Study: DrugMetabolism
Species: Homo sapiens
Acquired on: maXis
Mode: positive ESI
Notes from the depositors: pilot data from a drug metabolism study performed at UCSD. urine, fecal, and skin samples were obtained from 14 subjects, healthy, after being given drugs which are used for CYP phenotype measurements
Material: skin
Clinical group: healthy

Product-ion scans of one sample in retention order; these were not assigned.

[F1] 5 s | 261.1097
- large (over 25%): 261.111
- medium (5 to 25%): 257.015, 219.893, 211.962, 210.933, 195.238, 184.878, 174.948, 164.025, 125.097

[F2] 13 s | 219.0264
- large (over 25%): 219.026
- medium (5 to 25%): 209.053, 202.075, 196.018, 195.021, 191.038, 187.977, 184.033, 177.061, 177.002, 162.038, 161.026, 159.020, 155.988, 150.006, 148.008, 130.997, 125.014

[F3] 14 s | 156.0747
- large (over 25%): 156.075, 110.068
- medium (5 to 25%): 126.026
- small (up to 5%): 149.009, 147.030, 135.027, 130.998, 120.021, 117.018, 114.025, 112.081, 112.027, 111.071, 111.016, 105.017, 95.057, 95.032, 93.039

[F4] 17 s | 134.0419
- large (over 25%): 134.041, 116.030, 88.035
- small (up to 5%): 131.026, 123.041, 122.013, 116.985, 113.959, 111.008, 89.038, 76.026, 75.005

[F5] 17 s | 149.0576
- large (over 25%): 149.057, 130.048, 84.039
- medium (5 to 25%): 139.033, 131.051, 105.030, 102.049, 80.870
- small (up to 5%): 130.092, 129.026, 106.050, 103.018, 98.998, 86.033, 86.014, 85.024, 84.954, 81.027

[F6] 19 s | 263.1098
- large (over 25%): 263.110
- medium (5 to 25%): 134.042
- small (up to 5%): 245.116, 245.086, 244.118, 218.105, 217.083, 198.046, 190.983, 182.996, 155.026, 148.062, 140.046, 130.063, 118.083, 116.030, 89.057, 88.033

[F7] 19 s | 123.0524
- large (over 25%): 123.053
- small (up to 5%): 121.035, 106.024, 84.042, 80.046

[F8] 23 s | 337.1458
- large (over 25%): 337.146
- small (up to 5%): 322.145, 304.075, 293.225, 280.835, 271.093, 269.028, 265.032, 260.990, 247.021, 235.021, 187.092, 177.060, 171.943, 158.989, 154.045, 145.015, 132.097

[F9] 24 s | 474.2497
- large (over 25%): 163.076, 132.100, 86.090
- medium (5 to 25%): 460.005, 390.080, 343.156, 328.104, 292.975, 290.990, 281.081, 269.050, 228.096, 204.014, 203.054, 182.087, 169.042, 133.099, 133.046

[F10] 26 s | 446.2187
- large (over 25%): 132.099
- medium (5 to 25%): 436.197, 423.236, 410.824, 410.216, 375.061, 309.005, 306.073, 303.093, 268.940, 262.119, 234.082, 233.077, 133.097, 127.034, 86.095
- small (up to 5%): 278.979, 212.986

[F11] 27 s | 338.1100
- large (over 25%): 338.113
- medium (5 to 25%): 336.158, 315.253, 295.011, 293.055, 269.033, 268.045, 257.990, 233.084, 214.062, 198.977, 153.956
- small (up to 5%): 336.119, 317.966, 314.849, 304.117, 245.939, 181.044

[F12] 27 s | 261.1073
- large (over 25%): 261.109
- medium (5 to 25%): 244.093, 232.906, 225.026, 224.054, 223.122, 220.075, 201.068, 190.070, 177.059, 174.986, 171.070, 169.051, 151.075, 130.036, 128.069, 105.033, 86.092

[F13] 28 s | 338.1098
- large (over 25%): 338.110
- medium (5 to 25%): 268.063
- small (up to 5%): 336.165, 319.126, 305.014, 291.097, 254.967, 230.049, 219.137, 195.099, 195.085, 192.075, 189.122

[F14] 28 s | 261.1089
- large (over 25%): 225.054, 214.087, 204.078, 203.084, 200.048, 190.982, 188.022, 184.998, 175.030, 170.049, 157.131, 155.034, 153.066, 148.030, 127.076, 118.082, 87.090, 86.099

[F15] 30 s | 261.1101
- large (over 25%): 261.110
- medium (5 to 25%): 248.788, 244.876, 243.140, 243.072, 229.074, 225.069, 217.120, 201.079, 193.972, 189.004, 183.937, 171.010, 168.070, 136.046, 135.081, 110.072, 95.048

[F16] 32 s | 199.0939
- large (over 25%): 199.093
- medium (5 to 25%): 181.044, 176.899, 174.977, 173.986, 169.083, 158.952, 158.018, 157.973, 156.073, 151.959, 146.961, 143.001, 139.021, 133.009, 127.032
- small (up to 5%): 176.977, 157.999

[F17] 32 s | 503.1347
- large (over 25%): 503.136
- medium (5 to 25%): 448.188, 410.992, 386.973, 385.036, 383.937, 367.099, 345.116, 342.130, 341.140, 341.049, 340.992, 331.094, 271.979, 248.072, 229.070, 197.087, 149.048

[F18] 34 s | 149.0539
- large (over 25%): 149.057
- medium (5 to 25%): 105.032
- small (up to 5%): 132.002, 126.017, 103.055, 97.061

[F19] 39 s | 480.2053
- large (over 25%): 166.085, 120.081
- medium (5 to 25%): 478.138, 430.064, 412.853, 375.078, 371.969, 339.241, 337.115, 167.088, 161.052, 131.000, 103.049
- small (up to 5%): 403.070, 267.051, 240.045, 220.026, 155.027

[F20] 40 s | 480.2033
- large (over 25%): 166.085, 120.079
- medium (5 to 25%): 377.013, 368.371, 338.038, 332.963, 322.959, 317.068, 309.969, 290.091, 289.982, 285.081, 259.138, 251.062, 231.045, 211.093, 198.908, 167.086

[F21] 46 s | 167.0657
- large (over 25%): 167.069
- medium (5 to 25%): 159.051, 155.986, 155.807, 155.046, 152.014, 151.096, 150.051, 143.991, 143.036, 125.979, 120.977, 120.078, 109.024, 105.031, 84.954, 84.937

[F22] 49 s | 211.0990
- large (over 25%): 149.058, 105.028
- medium (5 to 25%): 211.096, 178.042, 167.067, 166.038, 165.033, 152.947, 151.106, 150.061, 149.996, 149.100, 139.047, 137.099, 123.035, 106.025, 81.026

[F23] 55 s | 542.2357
- large (over 25%): 337.106
- medium (5 to 25%): 338.109, 228.118
- small (up to 5%): 468.102, 451.485, 403.455, 340.990, 339.118, 339.093, 334.117, 303.076, 277.063, 271.053, 262.097, 235.097, 229.125, 214.078, 155.096

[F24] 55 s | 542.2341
- large (over 25%): 338.110, 337.105
- medium (5 to 25%): 228.118
- small (up to 5%): 447.200, 430.019, 427.934, 427.521, 410.959, 405.087, 401.055, 347.947, 340.109, 339.114, 317.907, 232.104, 230.068, 229.123, 192.984

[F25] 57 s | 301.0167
- large (over 25%): 221.058
- medium (5 to 25%): 257.031, 225.110, 223.053, 222.063, 186.089, 185.076, 170.088
- small (up to 5%): 283.080, 265.107, 262.087, 255.134, 221.953, 212.084, 206.116, 204.031, 161.055, 132.078

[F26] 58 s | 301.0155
- large (over 25%): 221.059
- medium (5 to 25%): 223.062, 222.059, 187.093, 186.090, 185.081
- small (up to 5%): 299.200, 283.015, 282.058, 281.117, 264.029, 256.993, 220.053, 205.005, 192.077, 185.015, 168.052, 115.032

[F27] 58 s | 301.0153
- large (over 25%): 221.059, 186.089
- medium (5 to 25%): 301.014, 223.056, 222.063, 185.081, 157.082
- small (up to 5%): 241.007, 228.037, 225.961, 210.063, 204.032, 184.063, 159.072, 158.076, 157.062, 120.958, 108.067

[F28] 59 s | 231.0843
- large (over 25%): 221.062, 219.057, 216.977, 213.075, 208.986, 208.928, 207.961, 205.037, 204.003, 201.034, 196.073, 190.943, 188.956, 188.119, 174.980, 163.985, 150.061, 115.998

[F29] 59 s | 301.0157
- large (over 25%): 221.059
- medium (5 to 25%): 301.014, 223.057, 222.060, 186.088, 185.080, 157.081
- small (up to 5%): 240.082, 222.025, 221.003, 220.048, 210.976, 204.031, 194.909, 187.093, 159.047, 158.071, 151.036

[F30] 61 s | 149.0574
- large (over 25%): 149.059
- medium (5 to 25%): 105.029
- small (up to 5%): 132.001

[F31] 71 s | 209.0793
- large (over 25%): 209.080, 149.059
- medium (5 to 25%): 200.030, 193.120, 183.903, 179.055, 176.037, 175.116, 168.122, 150.101, 150.027, 142.948, 133.098, 131.000, 123.039, 105.027

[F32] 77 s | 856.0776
- large (over 25%): 644.012, 235.056, 233.079
- medium (5 to 25%): 852.028, 753.304, 693.350, 645.013, 643.971, 527.538, 490.728, 360.004, 338.043, 258.102, 254.949, 237.068, 236.066, 234.079
- small (up to 5%): 835.862

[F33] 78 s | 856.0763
- large (over 25%): 644.005, 235.056, 233.077
- medium (5 to 25%): 712.345, 646.928, 646.013, 577.920, 437.033, 406.144, 236.059, 234.083, 232.991
- small (up to 5%): 823.787, 795.997, 612.831, 503.520, 453.026, 232.840

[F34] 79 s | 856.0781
- large (over 25%): 644.006, 235.054, 233.079
- medium (5 to 25%): 834.775, 713.924, 656.133, 646.743, 645.013, 580.280, 574.004, 549.951, 499.015, 401.052, 237.064, 236.059, 234.081, 232.048, 228.080

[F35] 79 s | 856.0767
- large (over 25%): 644.014, 235.059, 233.077
- medium (5 to 25%): 645.016, 643.948, 622.025, 542.971
- small (up to 5%): 812.927, 809.724, 718.648, 691.530, 644.116, 535.394, 355.941, 249.062, 234.085, 165.059, 151.041

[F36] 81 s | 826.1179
- large (over 25%): 622.030, 205.095
- medium (5 to 25%): 623.033, 206.088, 188.067
- small (up to 5%): 624.919, 624.035, 622.137, 617.373, 540.008, 478.005, 467.002, 446.776, 439.322, 349.031, 341.024, 248.909, 146.056

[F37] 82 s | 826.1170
- large (over 25%): 622.029
- medium (5 to 25%): 623.032, 205.096, 189.075, 188.070
- small (up to 5%): 657.921, 644.020, 624.025, 621.019, 618.188, 590.857, 550.516, 540.000, 416.681, 393.973, 289.941, 207.061, 206.101

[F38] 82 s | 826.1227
- large (over 25%): 622.029, 205.095
- medium (5 to 25%): 623.033, 188.071
- small (up to 5%): 644.010, 643.024, 624.032, 598.949, 580.039, 540.014, 335.853, 331.190, 311.218, 278.032, 209.042, 207.063, 206.096, 189.077

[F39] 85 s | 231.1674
- large (over 25%): 231.168, 214.108, 209.069, 204.941, 191.016, 184.969, 161.981, 130.961

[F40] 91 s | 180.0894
- large (over 25%): 180.090, 171.085
- medium (5 to 25%): 162.079, 152.050, 143.106
- small (up to 5%): 174.013, 168.003, 152.956, 144.061, 139.964, 138.054, 136.034, 85.061, 84.957

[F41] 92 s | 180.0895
- large (over 25%): 180.091, 171.085
- medium (5 to 25%): 176.051, 170.089, 162.078, 161.823, 158.038, 157.973, 126.052, 113.033, 97.097
- small (up to 5%): 157.033, 156.973, 155.029, 144.063, 125.090, 115.005, 114.090

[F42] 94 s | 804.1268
- large (over 25%): 183.098
- medium (5 to 25%): 644.010, 184.103
- small (up to 5%): 756.245, 681.703, 622.023, 612.780, 601.155, 582.926, 547.919, 517.991, 517.851, 502.569, 493.344, 446.996, 391.807, 196.043, 183.016

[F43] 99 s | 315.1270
- large (over 25%): 150.060, 149.058
- medium (5 to 25%): 310.044, 290.980, 275.101, 254.919, 253.051, 248.072, 192.101, 192.083, 191.018, 144.103, 125.051, 105.028
- small (up to 5%): 253.009, 235.994, 193.036, 125.091

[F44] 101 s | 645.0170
- large (over 25%): 645.015, 643.021, 603.014, 595.664, 582.445, 574.752, 551.929, 536.971, 520.791, 517.976, 512.373, 465.033, 393.904, 365.217, 337.106, 304.066, 246.862, 158.960

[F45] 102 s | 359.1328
- large (over 25%): 359.136, 341.121
- medium (5 to 25%): 342.126, 339.694, 339.240, 333.973, 329.004, 287.024, 285.195, 283.030, 261.992, 260.923, 245.116, 230.829, 164.982, 163.069, 105.022
- small (up to 5%): 236.063

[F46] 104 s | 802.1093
- large (over 25%): 183.097, 181.082
- medium (5 to 25%): 703.043, 694.793, 688.417, 682.958, 645.000, 644.028, 631.631, 611.393, 556.629, 534.547, 525.468, 488.019, 354.373, 327.793, 297.161, 179.065

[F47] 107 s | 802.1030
- large (over 25%): 181.082
- medium (5 to 25%): 729.974, 706.003, 644.008, 565.065, 497.112, 490.521, 183.100, 182.087
- small (up to 5%): 800.185, 720.186, 673.062, 568.016, 539.130, 518.527, 370.971, 355.125, 300.876

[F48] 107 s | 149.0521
- large (over 25%): 139.031, 135.044, 130.043, 129.986, 126.040
- medium (5 to 25%): 105.023

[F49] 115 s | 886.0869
- large (over 25%): 265.068
- medium (5 to 25%): 714.490, 693.083, 692.413, 644.899, 644.014, 631.055, 591.002, 590.388, 557.566, 461.300, 455.080, 370.431, 266.069, 265.142, 265.109, 263.042, 261.125

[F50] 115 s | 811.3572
- large (over 25%): 811.353, 451.528
- medium (5 to 25%): 794.092, 760.903, 676.947, 658.928, 647.872, 643.981, 602.268, 570.537, 535.061, 533.537, 508.249, 421.097, 370.902, 276.116, 241.080, 110.062

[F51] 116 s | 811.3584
- large (over 25%): 811.354
- medium (5 to 25%): 795.353, 759.274, 715.214, 715.053, 706.541, 665.270, 656.853, 625.560, 625.337, 622.038, 547.131, 536.246, 500.225, 456.109, 451.527, 423.167, 377.008

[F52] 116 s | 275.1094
- large (over 25%): 275.108
- medium (5 to 25%): 264.132, 259.125, 241.010, 233.073, 221.114, 217.098, 195.905, 188.061, 186.104, 184.004, 174.087, 160.973, 132.080, 106.033, 100.988, 80.941, 76.041

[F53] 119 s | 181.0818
- large (over 25%): 181.083
- medium (5 to 25%): 163.009, 159.965, 154.091, 141.954, 137.056
- small (up to 5%): 175.973, 158.016, 155.026, 154.980, 152.941, 139.107, 138.944, 135.065, 130.964, 121.084, 112.952, 99.037

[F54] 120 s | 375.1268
- large (over 25%): 375.127
- medium (5 to 25%): 371.073, 355.128, 313.122, 264.066, 237.066, 231.085, 149.058, 112.987, 99.040
- small (up to 5%): 335.088, 309.673, 289.080, 267.049, 197.044, 149.008, 139.063, 130.999

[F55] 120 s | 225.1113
- large (over 25%): 225.109
- medium (5 to 25%): 209.985, 181.996, 177.093, 165.045, 163.074, 161.939, 159.968, 155.971, 137.092, 127.975, 109.097, 105.025
- small (up to 5%): 223.094, 207.095, 178.984, 170.965, 158.053

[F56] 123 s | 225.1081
- large (over 25%): 225.110
- medium (5 to 25%): 141.958, 141.092, 126.052, 125.102
- small (up to 5%): 218.951, 198.962, 184.945, 179.066, 178.959, 171.110, 141.049, 136.072, 81.028

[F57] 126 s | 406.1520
- large (over 25%): 303.086
- medium (5 to 25%): 304.089, 151.037, 139.037, 104.066
- small (up to 5%): 406.152, 303.174, 303.038, 290.049, 240.069, 233.077, 193.047, 181.055, 165.056, 163.040, 153.048, 123.038, 101.056

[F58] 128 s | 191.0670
- large (over 25%): 144.099
- medium (5 to 25%): 191.064, 168.003, 162.965, 145.101
- small (up to 5%): 157.083, 156.905, 151.950, 125.961, 119.082, 101.057

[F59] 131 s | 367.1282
- large (over 25%): 365.134, 321.123
- medium (5 to 25%): 325.205, 322.122, 307.139, 277.093, 264.020, 217.037, 193.068, 163.028, 159.005, 87.035, 81.065
- small (up to 5%): 349.139, 323.114, 320.107, 265.144, 208.056

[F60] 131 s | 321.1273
- large (over 25%): 319.139
- medium (5 to 25%): 303.134, 287.683, 261.124, 209.082
- small (up to 5%): 319.018, 282.023, 277.100, 267.154, 262.128, 258.065, 247.985, 219.095, 209.062, 201.141, 201.072, 173.098, 123.075

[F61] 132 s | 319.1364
- large (over 25%): 319.137
- medium (5 to 25%): 317.213, 317.160, 317.096, 303.140, 302.138, 275.188, 273.078, 260.977, 252.060, 209.963, 187.107, 185.101, 179.085, 163.036, 155.110, 150.061
- small (up to 5%): 180.003

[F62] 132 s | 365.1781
- large (over 25%): 365.178
- medium (5 to 25%): 348.172, 347.168, 324.204
- small (up to 5%): 355.207, 349.175, 341.057, 329.110, 328.662, 321.131, 301.139, 277.061, 243.098, 232.075, 203.018, 191.142, 181.046, 176.974

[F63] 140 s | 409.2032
- large (over 25%): 409.202
- medium (5 to 25%): 404.124, 392.200, 391.199, 323.086, 251.124, 239.131, 221.069, 209.999, 183.063
- small (up to 5%): 407.160, 360.184, 311.069, 278.153, 270.005, 217.088, 166.979, 140.984

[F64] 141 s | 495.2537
- large (over 25%): 435.219
- medium (5 to 25%): 495.250, 436.219, 372.977, 317.133, 283.153, 251.128
- small (up to 5%): 492.241, 482.891, 438.220, 437.229, 339.112, 317.158, 286.074, 276.076, 273.035, 267.116, 208.084

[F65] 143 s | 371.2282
- large (over 25%): 371.231, 177.114, 133.083, 89.056
- medium (5 to 25%): 369.182, 289.996, 283.179, 239.143, 221.139, 134.090, 131.064
- small (up to 5%): 327.209, 324.220, 312.128, 264.124, 199.045, 181.012, 105.023

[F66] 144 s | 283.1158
- large (over 25%): 283.115
- medium (5 to 25%): 281.133, 277.037, 268.081, 265.138, 259.024, 251.088, 223.007, 220.019, 191.114, 151.049, 150.065
- small (up to 5%): 280.106, 267.168, 256.086, 246.085, 157.850, 136.083

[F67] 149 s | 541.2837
- large (over 25%): 541.285, 249.114
- medium (5 to 25%): 539.262, 539.180, 523.272, 500.313, 497.226, 383.164, 357.356, 337.106, 309.140, 283.149, 281.148, 267.116, 181.045, 151.038
- small (up to 5%): 402.127, 189.107

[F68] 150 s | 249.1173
- large (over 25%): 249.116
- medium (5 to 25%): 227.103, 213.109, 157.083
- small (up to 5%): 241.112, 231.165, 231.052, 205.109, 205.089, 191.075, 190.060, 182.068, 181.014, 163.109, 163.026, 159.076, 145.097, 127.109

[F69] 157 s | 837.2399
- large (over 25%): 287.018, 285.021
- medium (5 to 25%): 286.021, 267.123, 249.111, 156.009
- small (up to 5%): 811.487, 801.196, 575.213, 572.204, 557.232, 505.132, 288.018, 268.122, 251.127, 250.118, 248.114, 181.053

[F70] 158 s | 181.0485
- large (over 25%): 181.046
- medium (5 to 25%): 159.968, 159.050, 149.051, 142.060, 128.016, 123.079, 113.958
- small (up to 5%): 131.971, 125.059, 105.027, 93.033

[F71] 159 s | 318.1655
- large (over 25%): 318.166
- medium (5 to 25%): 316.186, 316.169, 305.104, 283.147, 265.139, 260.018, 204.076, 200.085, 197.080, 187.113, 177.053, 151.041, 150.059, 149.058, 144.062, 143.949, 107.048

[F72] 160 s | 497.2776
- large (over 25%): 495.279, 147.045
- medium (5 to 25%): 497.279, 267.155, 191.069, 181.046, 145.066, 77.004
- small (up to 5%): 495.213, 343.107, 326.123, 299.087, 268.155, 192.077, 189.091, 148.044, 123.039, 103.021

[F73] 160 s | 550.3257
- large (over 25%): 550.323, 548.214, 547.210, 497.275, 338.109, 337.102, 191.075, 147.044
- medium (5 to 25%): 537.269, 419.216, 309.167, 309.117, 307.146, 265.105, 233.075, 189.092, 145.068, 133.084

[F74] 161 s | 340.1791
- large (over 25%): 340.177, 338.110
- medium (5 to 25%): 338.178, 297.093, 240.084, 181.042, 163.074, 137.054
- small (up to 5%): 328.098, 327.102, 323.187, 216.008, 201.132, 199.058, 193.127, 177.109, 155.060, 144.067
